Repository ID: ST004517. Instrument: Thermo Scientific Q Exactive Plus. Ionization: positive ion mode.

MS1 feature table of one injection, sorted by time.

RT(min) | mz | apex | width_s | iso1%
6.91 | 303.1704 | 5.6e5 | 4 | -
6.92 | 624.3801 | 5.8e5 | 9 | 27
6.93 | 312.2017 | 5.5e5 | 5 | 9
6.95 | 312.1654 | 2.1e6 | 4 | 12
6.95 | 386.2385 | 1.0e6 | 4 | 18
6.96 | 524.1552 | 9.1e5 | 3 | 25
6.97 | 229.6199 | 5.6e5 | 3 | 22
6.98 | 88.0758 | 3.0e6 | 27 | -
6.98 | 356.2280 | 5.4e5 | 3 | 16
6.98 | 87.0806 | 4.7e5 | 9 | -
7.00 | 592.3900 | 3.1e6 | 4 | 26
7.00 | 569.3141 | 8.0e5 | 4 | 29
7.00 | 543.3008 | 5.5e5 | 4 | 25
7.00 | 274.1700 | 5.2e5 | 4 | 29
7.01 | 490.3220 | 1.6e6 | 4 | 23
7.04 | 118.0862 | 2.2e6 | 277 | -
7.04 | 111.0805 | 1.1e6 | 6 | 8
7.05 | 303.1705 | 5.3e5 | 5 | 18
7.06 | 207.1494 | 7.3e5 | 5 | 12
7.11 | 446.2958 | 9.1e5 | 4 | 22
7.13 | 561.3116 | 2.0e6 | 7 | 27
7.13 | 606.3692 | 1.4e6 | 9 | 29
7.14 | 592.3174 | 1.8e6 | 13 | 28
7.15 | 252.1432 | 6.7e5 | 4 | 26
7.16 | 416.2854 | 9.3e5 | 7 | 21
7.17 | 443.2487 | 2.5e6 | 4 | 20
7.17 | 488.3063 | 1.2e6 | 4 | 24
7.17 | 235.1079 | 4.8e5 | 4 | 14
7.19 | 474.2544 | 1.9e6 | 12 | -
7.20 | 386.2384 | 4.8e5 | 5 | 16
7.21 | 313.2096 | 4.1e6 | 4 | 29
7.21 | 217.1222 | 3.6e6 | 3 | 22
7.21 | 636.4161 | 3.0e6 | 3 | 31
7.21 | 312.2169 | 2.1e6 | 3 | 17
7.21 | 433.2366 | 1.4e6 | 3 | 24
7.21 | 613.3403 | 6.8e5 | 3 | 35
7.22 | 88.0758 | 2.9e6 | 19 | -
7.22 | 193.0496 | 6.6e5 | 4 | 13
7.22 | 255.0864 | 5.6e5 | 4 | -
7.25 | 534.3480 | 1.1e6 | 5 | 26
7.25 | 470.2608 | 7.4e5 | 3 | 20
7.28 | 195.0653 | 2.7e6 | 5 | 11
7.28 | 177.0548 | 1.5e6 | 5 | 10
7.28 | 430.2647 | 8.0e5 | 5 | 21
7.29 | 303.1726 | 7.4e5 | 8 | 27
7.29 | 342.2487 | 6.7e5 | 8 | 15
7.30 | 320.1993 | 1.3e6 | 6 | 26
7.30 | 311.6860 | 7.7e5 | 7 | 28
7.32 | 307.1654 | 7.1e5 | 4 | 18
7.33 | 365.2334 | 7.2e5 | 9 | 33
7.34 | 605.3378 | 1.6e6 | 6 | 31
7.34 | 89.0598 | 7.6e5 | 18 | -
7.34 | 650.3956 | 7.2e5 | 10 | 33
7.37 | 636.3438 | 1.6e6 | 12 | 31
7.37 | 165.1024 | 1.1e6 | 5 | 8
7.38 | 490.3222 | 9.2e5 | 3 | 22
7.38 | 249.1699 | 6.4e5 | 10 | 15
7.40 | 356.1915 | 2.7e6 | 4 | 15
7.40 | 356.2279 | 6.9e5 | 10 | -
7.41 | 635.3846 | 3.4e6 | 3 | 29
7.41 | 680.4424 | 1.7e6 | 4 | 29
7.43 | 89.0598 | 7.8e5 | 59 | -
7.43 | 460.3115 | 6.9e5 | 7 | -
7.43 | 349.2383 | 6.1e5 | 5 | 32
7.44 | 296.0622 | 1.1e6 | 4 | 11
7.44 | 316.1806 | 1.0e6 | 4 | 33
7.45 | 487.2747 | 1.9e6 | 5 | 21
7.45 | 532.3323 | 1.0e6 | 4 | 25
7.47 | 296.2434 | 6.1e5 | 7 | 15
7.48 | 251.1854 | 3.2e6 | 10 | 13
7.48 | 578.3746 | 7.8e5 | 4 | 26
7.50 | 131.0856 | 7.1e5 | 5 | 9
7.51 | 88.0758 | 2.7e6 | 4 | -
7.52 | 387.2462 | 9.2e5 | 8 | 34
7.53 | 265.1648 | 5.0e5 | 18 | -
7.54 | 333.6991 | 4.4e6 | 6 | 30
7.54 | 325.1858 | 2.8e6 | 6 | 29
7.54 | 649.3640 | 9.0e5 | 7 | 32
7.54 | 694.4217 | 6.0e5 | 9 | 36
7.55 | 518.2804 | 1.6e6 | 11 | -
7.55 | 307.1653 | 1.2e6 | 4 | 17
7.55 | 303.1704 | 8.9e5 | 4 | 17
7.55 | 474.2907 | 7.0e5 | 5 | 23
7.58 | 680.3698 | 1.4e6 | 12 | 31
7.61 | 371.2513 | 3.2e6 | 4 | 35
7.61 | 679.4109 | 1.8e6 | 3 | 31
7.61 | 724.4685 | 1.6e6 | 3 | 36
7.61 | 386.2748 | 7.6e5 | 8 | 15
7.61 | 359.7134 | 6.2e5 | 3 | 32
7.61 | 362.7379 | 5.1e5 | 3 | 41
7.62 | 534.3480 | 7.3e5 | 4 | 24
7.63 | 338.1937 | 1.5e6 | 4 | 37
7.63 | 346.7071 | 9.6e5 | 3 | 30
7.63 | 349.2022 | 7.5e5 | 10 | 33
7.67 | 237.0760 | 1.0e6 | 4 | 12
7.67 | 504.3378 | 5.4e5 | 7 | -
7.69 | 299.1128 | 2.6e6 | 4 | 15
7.69 | 321.0948 | 1.3e6 | 4 | 15
7.69 | 316.1394 | 8.5e5 | 4 | 14
7.69 | 409.2595 | 8.5e5 | 9 | 42
